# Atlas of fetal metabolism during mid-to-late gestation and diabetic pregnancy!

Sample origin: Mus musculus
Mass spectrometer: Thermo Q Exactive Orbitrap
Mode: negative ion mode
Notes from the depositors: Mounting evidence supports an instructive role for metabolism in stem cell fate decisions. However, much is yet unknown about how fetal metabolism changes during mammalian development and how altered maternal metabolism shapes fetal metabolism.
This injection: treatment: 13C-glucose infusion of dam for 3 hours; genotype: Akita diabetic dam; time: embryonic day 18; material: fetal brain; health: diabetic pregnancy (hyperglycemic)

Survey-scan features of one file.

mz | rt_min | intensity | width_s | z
194.9789 | 7.07 | 8.0e4 | 18 | -
433.1115 | 7.07 | 7.8e4 | 15 | -
195.0183 | 7.07 | 7.8e4 | 18 | -
382.1017 | 7.07 | 6.6e4 | 18 | -
359.1185 | 7.07 | 5.3e4 | 12 | -
227.0308 | 7.07 | 4.6e4 | 28 | -
317.9455 | 7.07 | 3.4e4 | 12 | -
381.1331 | 7.07 | 3.3e4 | 15 | -
305.1026 | 7.07 | 2.8e4 | 12 | -
231.0976 | 7.12 | 1.6e5 | 27 | -
389.1193 | 7.12 | 1.6e5 | 18 | -
433.1447 | 7.12 | 1.4e5 | 18 | -
226.0474 | 7.12 | 1.4e5 | 21 | -
242.0508 | 7.12 | 1.3e5 | 18 | -
282.0643 | 7.12 | 1.2e5 | 27 | -
372.1288 | 7.12 | 1.2e5 | 18 | -
637.1939 | 7.12 | 8.6e4 | 15 | -
334.0803 | 7.12 | 8.0e4 | 12 | -
299.1005 | 7.12 | 7.9e4 | 18 | -
168.0417 | 7.12 | 7.4e4 | 30 | -
306.0854 | 7.12 | 7.3e4 | 12 | -
248.0707 | 7.12 | 5.8e4 | 18 | -
302.0999 | 7.12 | 4.4e4 | 15 | -
417.1866 | 7.12 | 3.5e4 | 15 | -
388.1225 | 7.12 | 2.6e4 | 18 | -
129.0337 | 7.12 | 2.5e4 | 12 | -
144.0651 | 7.12 | 2.2e4 | 15 | -
366.1076 | 7.17 | 1.5e5 | 18 | -
103.9974 | 7.17 | 1.5e5 | 430 | -
314.0178 | 7.17 | 9.3e4 | 27 | -
370.1134 | 7.17 | 8.1e4 | 15 | -
152.9942 | 7.17 | 7.9e4 | 15 | -
379.1443 | 7.17 | 7.5e4 | 15 | -
78.9570 | 7.17 | 6.8e4 | 15 | -
407.0787 | 7.17 | 6.3e4 | 18 | -
643.2474 | 7.17 | 5.5e4 | 12 | -
308.0829 | 7.17 | 4.9e4 | 12 | -
175.0598 | 7.17 | 4.1e4 | 21 | -
397.0780 | 7.17 | 3.6e4 | 12 | -
152.0426 | 7.22 | 1.2e5 | 24 | -
309.0861 | 7.22 | 1.0e5 | 15 | -
312.0853 | 7.22 | 7.1e4 | 21 | -
341.1489 | 7.22 | 6.3e4 | 30 | -
385.0880 | 7.22 | 6.0e4 | 15 | -
272.9991 | 7.22 | 3.6e4 | 15 | -
130.0440 | 7.27 | 2.0e5 | 18 | -
88.0608 | 7.27 | 2.0e5 | 18 | -
277.0582 | 7.27 | 1.7e5 | 46 | -
90.0455 | 7.27 | 1.5e5 | 18 | -
88.0417 | 7.27 | 1.4e5 | 24 | -
88.0412 | 7.27 | 1.1e5 | 12 | -
334.0439 | 7.27 | 1.1e5 | 24 | -
106.9792 | 7.27 | 9.5e4 | 27 | -
313.1342 | 7.27 | 8.3e4 | 24 | -
279.0757 | 7.27 | 8.2e4 | 18 | -
88.0331 | 7.27 | 7.2e4 | 18 | -
892.2568 | 7.27 | 7.0e4 | 18 | -
283.1128 | 7.27 | 4.6e4 | 34 | -
143.0335 | 7.32 | 2.0e5 | 42 | -
294.0279 | 7.32 | 1.9e5 | 24 | -
131.0576 | 7.32 | 1.8e5 | 24 | -
88.0167 | 7.32 | 1.8e5 | 24 | -
761.1872 | 7.32 | 1.5e5 | 18 | -
325.1241 | 7.32 | 1.5e5 | 27 | 1
182.9339 | 7.32 | 1.1e5 | 30 | -
125.9636 | 7.32 | 9.4e4 | 12 | -
102.0262 | 7.32 | 7.7e4 | 36 | -
149.9852 | 7.32 | 7.7e4 | 18 | -
767.2427 | 7.32 | 7.3e4 | 15 | -
93.9711 | 7.32 | 6.9e4 | 21 | -
176.0200 | 7.32 | 6.9e4 | 15 | -
207.9886 | 7.32 | 6.5e4 | 18 | -
197.9742 | 7.32 | 5.9e4 | 24 | -
88.0443 | 7.32 | 5.8e4 | 12 | -
88.0276 | 7.32 | 5.7e4 | 21 | -
286.9770 | 7.32 | 4.5e4 | 33 | -
105.0542 | 7.32 | 3.7e4 | 59 | -
250.0198 | 7.37 | 2.1e5 | 18 | -
249.0625 | 7.37 | 2.1e5 | 15 | -
88.0174 | 7.37 | 2.0e5 | 18 | -
228.0800 | 7.37 | 1.9e5 | 24 | -
248.9187 | 7.37 | 1.7e5 | 18 | -
880.1469 | 7.37 | 1.7e5 | 21 | -
749.0785 | 7.37 | 1.4e5 | 27 | -
886.2018 | 7.37 | 1.4e5 | 21 | -
105.0363 | 7.37 | 1.4e5 | 36 | -
145.1067 | 7.37 | 1.3e5 | 27 | -
167.0644 | 7.37 | 1.3e5 | 30 | -
167.9958 | 7.37 | 1.1e5 | 27 | -
353.0947 | 7.37 | 1.1e5 | 15 | -
123.0470 | 7.37 | 1.1e5 | 39 | -
727.1521 | 7.37 | 1.1e5 | 21 | -
126.0394 | 7.37 | 9.8e4 | 21 | -
319.0772 | 7.37 | 9.6e4 | 21 | -
757.1305 | 7.37 | 8.1e4 | 18 | -
81.9513 | 7.37 | 8.0e4 | 24 | -
91.0296 | 7.37 | 7.9e4 | 39 | -
366.0834 | 7.37 | 7.8e4 | 12 | -
874.0916 | 7.37 | 6.9e4 | 27 | -
368.0972 | 7.37 | 6.4e4 | 24 | -
432.1275 | 7.37 | 6.0e4 | 21 | -
130.0807 | 7.37 | 6.0e4 | 12 | -
254.0332 | 7.37 | 5.7e4 | 33 | -
331.1441 | 7.37 | 5.6e4 | 18 | -
321.1039 | 7.37 | 5.0e4 | 24 | -
136.0503 | 7.37 | 4.5e4 | 33 | -
73.5672 | 7.37 | 4.2e4 | 24 | -
116.0337 | 7.37 | 4.0e4 | 57 | -
118.0396 | 7.42 | 2.0e5 | 36 | -
145.0405 | 7.42 | 1.9e5 | 15 | -
249.1267 | 7.42 | 1.5e5 | 21 | -
130.0452 | 7.42 | 1.4e5 | 12 | -
149.0737 | 7.42 | 1.4e5 | 18 | -
337.0879 | 7.42 | 1.3e5 | 27 | -
249.0665 | 7.42 | 1.2e5 | 21 | -
721.0973 | 7.42 | 9.1e4 | 27 | -
477.1236 | 7.42 | 9.1e4 | 18 | -
276.1304 | 7.42 | 8.9e4 | 15 | -
236.0038 | 7.42 | 7.1e4 | 33 | -
145.0716 | 7.42 | 7.0e4 | 21 | -
526.1169 | 7.42 | 6.3e4 | 21 | -
78.9569 | 7.42 | 6.2e4 | 24 | -
912.1281 | 7.42 | 5.7e4 | 15 | -
128.0060 | 7.42 | 5.5e4 | 30 | -
346.2267 | 7.42 | 4.9e4 | 18 | -
182.9455 | 7.42 | 4.5e4 | 45 | -
253.0125 | 7.42 | 4.3e4 | 18 | -
95.0123 | 7.42 | 3.5e4 | 36 | -
527.0864 | 7.42 | 3.2e4 | 21 | -
299.0312 | 7.47 | 2.1e5 | 24 | -
174.9898 | 7.47 | 1.8e5 | 18 | -
131.0334 | 7.47 | 1.4e5 | 48 | -
425.0526 | 7.47 | 1.3e5 | 24 | -
376.0998 | 7.47 | 1.2e5 | 24 | -
349.0645 | 7.47 | 1.2e5 | 24 | -
83.0123 | 7.47 | 9.4e4 | 64 | -
382.0614 | 7.47 | 8.4e4 | 30 | -
130.0132 | 7.47 | 7.9e4 | 33 | -
300.0963 | 7.47 | 7.7e4 | 15 | -
793.1689 | 7.47 | 6.9e4 | 21 | -
150.0772 | 7.47 | 6.9e4 | 21 | -
292.0579 | 7.47 | 6.7e4 | 24 | -
556.1217 | 7.47 | 6.4e4 | 15 | -
145.0360 | 7.47 | 4.9e4 | 18 | -
384.0485 | 7.47 | 4.9e4 | 27 | -
359.1178 | 7.47 | 4.8e4 | 15 | -
538.0806 | 7.47 | 4.0e4 | 12 | -
146.0576 | 7.52 | 1.4e5 | 27 | -
167.0422 | 7.52 | 9.3e4 | 18 | -
73.5678 | 7.52 | 8.8e4 | 15 | -
278.9976 | 7.52 | 8.2e4 | 36 | -
278.0330 | 7.52 | 6.7e4 | 39 | -
351.1298 | 7.52 | 6.4e4 | 21 | -
125.0340 | 7.52 | 6.3e4 | 27 | -
171.0653 | 7.52 | 4.1e4 | 33 | -
111.0185 | 7.52 | 4.1e4 | 51 | -
85.9989 | 7.52 | 3.2e4 | 18 | -
382.5488 | 7.57 | 1.8e5 | 15 | -
175.0107 | 7.57 | 1.8e5 | 30 | -
238.0194 | 7.57 | 1.2e5 | 33 | -
365.1344 | 7.57 | 8.9e4 | 27 | -
173.9911 | 7.57 | 6.5e4 | 36 | -
766.1061 | 7.57 | 5.9e4 | 18 | -
182.9788 | 7.57 | 5.6e4 | 76 | -
140.0702 | 7.57 | 5.1e4 | 30 | -
374.0518 | 7.57 | 4.3e4 | 18 | -
276.1094 | 7.57 | 3.7e4 | 21 | -
91.2425 | 7.57 | 3.4e4 | 60 | -
113.0341 | 7.62 | 1.8e5 | 30 | -
253.0012 | 7.62 | 1.0e5 | 39 | -
550.0660 | 7.62 | 6.8e4 | 21 | -
175.0597 | 7.62 | 6.1e4 | 24 | -
302.0984 | 7.62 | 6.0e4 | 27 | -
341.0500 | 7.62 | 5.7e4 | 21 | -
521.0312 | 7.62 | 5.2e4 | 15 | -
155.0642 | 7.62 | 4.5e4 | 39 | -
166.0211 | 7.62 | 4.3e4 | 185 | -
311.0610 | 7.62 | 2.9e4 | 12 | -
174.9916 | 7.67 | 1.7e5 | 24 | -
471.1032 | 7.67 | 1.4e5 | 18 | -
182.9909 | 7.67 | 1.4e5 | 57 | -
378.0715 | 7.67 | 1.2e5 | 24 | -
417.0938 | 7.67 | 9.7e4 | 15 | -
221.0760 | 7.67 | 5.6e4 | 18 | -
219.0691 | 7.67 | 5.6e4 | 21 | -
413.1551 | 7.67 | 5.4e4 | 24 | -
220.0724 | 7.67 | 5.2e4 | 21 | -
173.9549 | 7.67 | 3.3e4 | 30 | -
218.0659 | 7.72 | 1.7e5 | 24 | -
264.1081 | 7.72 | 1.5e5 | 21 | -
393.0470 | 7.72 | 1.3e5 | 24 | -
444.1706 | 7.72 | 1.2e5 | 21 | -
556.1032 | 7.72 | 6.9e4 | 15 | -
322.0204 | 7.72 | 6.5e4 | 18 | -
394.0980 | 7.72 | 4.7e4 | 12 | -
391.0314 | 7.72 | 4.2e4 | 12 | -
401.0556 | 7.77 | 1.9e5 | 30 | -
339.0622 | 7.77 | 1.6e5 | 18 | -
468.1107 | 7.77 | 1.5e5 | 18 | -
482.1069 | 7.77 | 1.5e5 | 18 | 1
